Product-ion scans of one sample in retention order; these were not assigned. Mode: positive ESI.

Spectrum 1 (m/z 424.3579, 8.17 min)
**LARGE** 322.3066; 323.3084
**MEDIUM** 110.0714; 419.1777; 156.0770; 307.2544; 280.2590; 324.3141; 233.0613; 109.0977; 339.1506

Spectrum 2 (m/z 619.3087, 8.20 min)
**LARGE** 619.3079
**MEDIUM** 499.3619; 617.3698; 500.3609

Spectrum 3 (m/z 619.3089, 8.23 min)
**LARGE** 619.3077
**MEDIUM** 177.1137
**SMALL** 499.3547; 280.2588; 500.3655; 617.3616

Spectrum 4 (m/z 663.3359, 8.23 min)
**LARGE** 663.3353
**MEDIUM** 543.3834; 544.3737
**SMALL** 561.3848

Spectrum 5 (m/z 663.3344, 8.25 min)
**LARGE** 663.3343
**MEDIUM** 543.3859
**SMALL** 544.3923

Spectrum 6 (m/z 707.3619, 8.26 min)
**LARGE** 707.3596
**SMALL** 607.4203; 705.4393

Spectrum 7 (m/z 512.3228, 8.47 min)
**LARGE** 512.3221
**MEDIUM** 509.8145
**SMALL** 144.0749; 166.0885; 377.2144; 133.0858; 333.1857; 177.1143; 509.3227

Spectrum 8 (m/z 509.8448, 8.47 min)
**LARGE** 507.3257; 508.3321; 133.0844
**MEDIUM** 177.1106; 144.0762; 221.1354; 421.2156; 166.0873; 289.1666

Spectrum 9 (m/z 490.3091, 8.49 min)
**LARGE** 490.3099
**MEDIUM** 177.1114; 133.0856; 487.8052; 333.1881; 487.2972; 144.0744
**SMALL** 166.0861

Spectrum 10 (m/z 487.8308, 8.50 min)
**LARGE** 177.1106; 133.0853; 289.1518; 333.1874; 144.0758; 377.2179; 375.1991; 155.0988; 419.2209; 221.1359; 178.1156

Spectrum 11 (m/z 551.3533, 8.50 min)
**LARGE** 551.3534
**SMALL** 385.1878

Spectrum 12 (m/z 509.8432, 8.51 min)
**LARGE** 507.3264; 508.3302
**MEDIUM** 243.1202
**SMALL** 421.2157; 144.0826

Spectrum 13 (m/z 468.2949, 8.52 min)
**LARGE** 468.2954
**MEDIUM** 385.1759; 289.1601; 133.0857; 177.1096; 166.0850; 333.1821

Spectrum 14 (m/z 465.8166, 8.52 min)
**LARGE** 463.3001; 464.3042
**MEDIUM** 144.0742; 333.1881; 133.0859; 377.2013; 289.1591; 199.0909; 399.2640; 166.0870
**SMALL** 337.1645; 385.1693

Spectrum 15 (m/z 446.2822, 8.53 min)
**LARGE** 446.2806
**MEDIUM** 333.1832; 133.0843

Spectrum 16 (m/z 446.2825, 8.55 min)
**LARGE** 446.2821
**MEDIUM** 144.0750; 443.7652; 289.1610; 333.1967; 133.0856

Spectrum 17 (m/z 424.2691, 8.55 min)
**LARGE** 424.2679
**MEDIUM** 385.1740; 421.7662

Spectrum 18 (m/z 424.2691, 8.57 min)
**LARGE** 324.3235
**MEDIUM** 424.2657
**SMALL** 385.1794; 325.3267; 421.2605; 421.7574; 123.1173

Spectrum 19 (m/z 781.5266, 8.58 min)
**LARGE** 781.5278
**SMALL** 133.0866

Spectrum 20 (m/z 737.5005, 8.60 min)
**LARGE** 737.5002

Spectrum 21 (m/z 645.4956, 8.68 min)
**LARGE** 177.1097; 133.0842; 117.0898; 213.2177; 645.4952; 159.1341
**MEDIUM** 627.4730

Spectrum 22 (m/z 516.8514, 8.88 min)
**LARGE** 133.0855; 377.2085; 333.1821
**MEDIUM** 177.1115; 144.0745; 166.0911; 221.1361

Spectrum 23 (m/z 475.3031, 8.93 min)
**LARGE** 475.3026; 473.3394; 282.2757
**MEDIUM** 283.2769; 177.1087; 133.0863; 144.0753; 166.0871; 419.2267

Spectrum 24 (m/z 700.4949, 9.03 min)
**LARGE** 700.4958
**MEDIUM** 309.2959
**SMALL** 179.1212

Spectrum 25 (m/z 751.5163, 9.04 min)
**LARGE** 751.5159

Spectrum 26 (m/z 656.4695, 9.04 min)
**LARGE** 656.4697
**SMALL** 133.0854; 459.2770; 177.1097; 159.1341

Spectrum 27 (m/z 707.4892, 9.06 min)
**LARGE** 707.4896
**SMALL** 707.3632

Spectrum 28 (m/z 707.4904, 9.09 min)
**LARGE** 707.4901
**SMALL** 706.3500

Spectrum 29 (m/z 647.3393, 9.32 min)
**LARGE** 647.3411
**MEDIUM** 645.4047; 527.3914

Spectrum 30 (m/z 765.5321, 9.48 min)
**LARGE** 765.5315

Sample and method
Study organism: Homo sapiens
Instrument: maXis
Preparation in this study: Dust extracts analysed by reversed-phase LC on a Bruker maXis QTOF, positive mode data-dependent MS/MS, m/z 50-2000, 16 min gradient.
Health: no asthma
Material: child mattress dust
Title: Mattress Dust
